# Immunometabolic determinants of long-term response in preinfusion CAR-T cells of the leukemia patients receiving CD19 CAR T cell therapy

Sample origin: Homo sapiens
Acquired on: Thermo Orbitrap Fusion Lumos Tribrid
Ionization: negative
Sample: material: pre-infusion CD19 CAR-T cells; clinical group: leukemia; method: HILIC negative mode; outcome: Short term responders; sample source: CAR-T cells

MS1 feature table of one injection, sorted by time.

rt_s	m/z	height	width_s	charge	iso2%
410	110.0248	8.2e4	114	-	-
410	163.0612	6.9e4	7	-	-
410	105.0194	6.4e4	35	-	-
410	241.0927	5.2e4	5	-	-
410	215.0923	3.4e4	11	-	-
410	238.0621	3.2e4	7	-	-
410	152.1169	3.1e4	14	-	-
411	111.0201	3.2e5	34	-	-
411	87.0088	3.1e5	13	-	-
411	94.9806	2.2e5	14	-	-
411	98.0248	2.2e5	21	-	-
411	173.9575	1.5e5	16	1	-
411	91.0302	1.3e5	9	-	-
411	136.9912	4.9e4	17	-	-
411	115.0037	4.7e4	18	-	-
411	96.9696	4.5e4	16	-	-
411	306.2010	3.5e4	6	-	-
411	155.9470	3.1e4	16	-	-
411	262.0697	2.8e4	5	-	-
411	116.0255	2.3e5	25	1	41
411	121.0296	1.7e5	19	-	-
411	368.1563	4.4e4	5	-	-
411	271.9626	3.5e4	2	-	-
411	202.1151	3.1e4	5	-	-
411	360.0427	3.0e4	11	-	-
412	254.9610	2.4e5	14	-	-
412	268.0802	1.9e5	14	-	-
412	104.0100	1.2e5	2	-	-
412	295.0646	5.4e4	6	-	-
412	105.0163	4.1e4	2	-	-
412	171.0201	3.7e4	30	-	-
412	156.0014	3.0e4	12	-	-
412	292.8915	2.1e5	13	-	-
412	94.9806	2.1e5	2	-	-
412	314.9280	1.6e5	4	1	-
412	256.9610	1.5e5	4	-	-
412	292.9459	1.1e5	15	-	-
412	233.9243	1.1e5	15	-	-
412	310.9021	1.0e5	5	-	-
412	276.9429	9.7e4	10	-	-
412	370.8688	9.3e4	5	1	-
412	234.9216	7.1e4	15	-	-
412	76.9700	5.3e4	18	-	-
412	334.9385	5.1e4	3	-	-
412	254.9064	4.5e4	3	-	-
412	293.8909	4.5e4	3	-	-
412	374.8943	4.4e4	5	-	-
412	396.9307	3.8e4	3	-	-
412	268.9422	3.0e4	5	-	-
412	223.0495	2.9e4	3	-	-
413	115.0401	2.8e5	18	-	-
413	116.0353	2.5e5	10	-	-
413	79.9573	1.4e5	3	-	-
413	317.0645	1.3e5	3	-	-
413	215.0325	1.1e5	4	-	-
413	221.0527	8.8e4	3	-	-
413	344.0835	6.6e4	4	-	-
413	336.9643	5.8e4	9	-	-
413	336.9098	5.5e4	4	-	-
413	291.9888	4.5e4	19	-	-
413	418.9130	4.4e4	3	-	-
413	217.0294	4.1e4	3	-	-
413	319.0615	4.0e4	2	-	-
413	181.9663	3.9e4	3	-	-
413	257.0877	3.7e4	3	-	-
413	338.9636	3.3e4	3	-	-
413	306.0863	3.1e4	2	-	-
413	358.8919	3.0e4	3	-	-
413	242.0515	2.9e4	4	-	-
413	208.9844	1.3e5	3	-	-
413	358.9461	1.3e5	4	-	-
413	114.0561	9.9e4	4	-	-
413	135.0506	6.7e4	78	-	-
413	194.9399	4.6e4	14	-	-
413	350.0834	4.2e4	10	-	-
413	500.9157	3.4e4	2	-	-
414	73.0295	2.7e5	9	-	-
414	257.0280	1.3e5	2	-	-
414	99.0088	1.3e5	6	-	-
414	288.0135	1.1e5	3	-	-
414	440.9495	7.2e4	3	-	-
414	314.9792	5.2e4	17	-	-
414	112.0405	5.1e4	105	-	-
414	278.9974	3.8e4	4	-	-
414	118.0412	3.1e4	8	-	-
415	179.0560	1.5e5	5	-	-
415	370.0162	1.1e5	5	-	-
415	452.0199	9.9e4	3	-	-
415	534.0224	7.3e4	2	-	-
415	403.0006	7.2e4	2	-	-
415	452.1345	7.2e4	2	-	-
415	567.0053	5.0e4	2	-	-
415	129.0388	3.6e4	20	-	-
415	91.0302	1.3e5	7	-	-
415	178.9837	5.8e4	4	-	-
415	303.0693	4.2e4	3	-	-
416	385.0108	2.1e5	2	-	-
416	403.0209	1.2e5	2	-	-
416	478.9854	9.2e4	3	-	-
417	70.3376	2.1e5	7	-	-
417	528.9858	1.7e5	5	-	-
417	170.0069	1.4e5	3	-	-
417	567.0270	1.1e5	2	-	-
417	364.9786	3.2e5	7	-	-
417	282.9756	2.8e5	7	-	-
417	144.0246	1.9e5	7	-	-
418	446.9821	2.9e5	6	-	-
418	690.9959	2.7e5	6	-	-
418	79.4507	2.4e5	7	-	-
418	82.0033	1.8e5	7	-	-
419	70.3393	3.2e5	6	-	-
419	76.2571	2.2e5	7	-	-
419	73.6547	2.2e5	6	-	-
419	78.3899	1.7e5	6	-	-
419	79.4490	1.6e5	6	-	-
420	140.7881	2.9e5	10	-	-
420	76.2558	2.2e5	7	-	-
420	797.5466	2.6e5	6	-	-
420	96.7566	2.4e5	7	-	-
420	799.0482	2.4e5	7	-	-
420	70.3381	2.2e5	7	-	-
420	96.7583	2.1e5	8	-	-
420	538.0201	1.7e5	7	-	-
420	117.2576	1.4e5	7	-	-
420	756.5449	1.4e5	5	-	-
420	82.5082	1.3e5	5	-	-
421	390.0342	2.8e5	7	-	-
421	133.0022	2.7e5	7	-	-
421	124.0017	2.4e5	9	-	-
421	171.0274	2.2e5	11	-	-
421	140.5933	2.2e5	9	-	-
421	718.0491	1.9e5	6	-	-
424	467.0140	2.8e5	6	-	-
424	403.0210	1.9e5	6	-	-
424	321.0182	1.9e5	5	-	-
424	549.0174	1.7e5	5	-	-
424	631.0202	1.6e5	5	-	-
424	426.0123	9.7e4	4	1	-
424	202.1180	2.2e5	3	-	-
424	166.9937	8.3e4	6	-	-
424	390.0008	7.6e4	6	-	-
424	416.0167	4.8e4	5	-	-
425	202.0285	1.5e5	3	-	-
425	99.0064	8.1e4	11	-	-
425	141.9883	7.3e4	6	-	-
425	154.9962	7.0e4	10	-	-
426	139.0015	3.2e5	7	-	-
426	236.9994	2.4e5	3	-	-
426	257.0279	2.2e5	3	-	-
426	279.0098	2.1e5	3	-	-
426	300.9919	1.9e5	4	-	-
426	239.0149	1.2e5	4	-	-
426	172.0230	1.1e5	4	-	-
426	401.0050	9.3e4	4	-	-
426	125.1252	5.7e4	8	-	-
426	722.9832	4.6e4	3	-	-
426	202.0485	2.2e5	5	-	-
426	403.0005	5.3e4	4	-	-
426	113.0608	4.8e4	21	-	-
426	303.0694	4.5e4	5	-	-
426	629.9886	4.4e4	4	-	-
427	103.0037	1.1e5	2	-	-
427	169.0117	4.5e4	3	-	-
427	123.0200	3.8e4	17	-	-
427	686.9601	3.6e4	7	-	-
427	312.8230	3.4e4	50	-	-
428	91.0302	1.3e5	8	-	-
428	143.0361	9.8e4	109	-	-
428	194.9889	2.9e5	10	-	-
428	115.0400	2.1e5	3	-	-
428	99.0088	1.2e5	39	-	-
428	303.0338	9.5e4	5	-	-
428	201.0212	7.8e4	6	-	-
428	120.0166	5.9e4	10	-	-
428	396.9812	4.9e4	7	-	-
428	369.9977	4.2e4	7	-	-
428	173.1184	3.2e4	100	-	-
429	73.0295	2.7e5	9	-	-
429	307.0321	2.5e5	2	-	-
429	94.9806	2.4e5	6	-	-
429	323.0443	9.3e4	4	-	-
429	77.0546	8.5e4	4	-	-
429	203.0469	8.2e4	4	-	-
429	280.9973	6.4e4	6	-	-
429	197.0935	4.4e4	4	-	-
429	79.9568	4.3e4	4	-	-
429	99.0451	4.2e4	20	-	-
430	202.0406	8.2e4	7	-	-
430	222.0299	7.8e4	7	-	-
430	223.0263	7.3e4	5	-	-
430	202.1152	6.1e4	2	-	-
430	239.0706	4.5e4	4	-	-
430	117.0015	3.2e4	9	-	-
430	88.0040	2.3e5	4	-	-
430	120.0383	4.7e4	16	-	-
430	145.0870	3.1e4	119	-	-
431	126.0197	4.1e4	118	-	-
431	123.0088	3.1e4	34	-	-
431	116.9725	2.4e5	3	-	-
431	305.0786	3.8e4	6	-	-
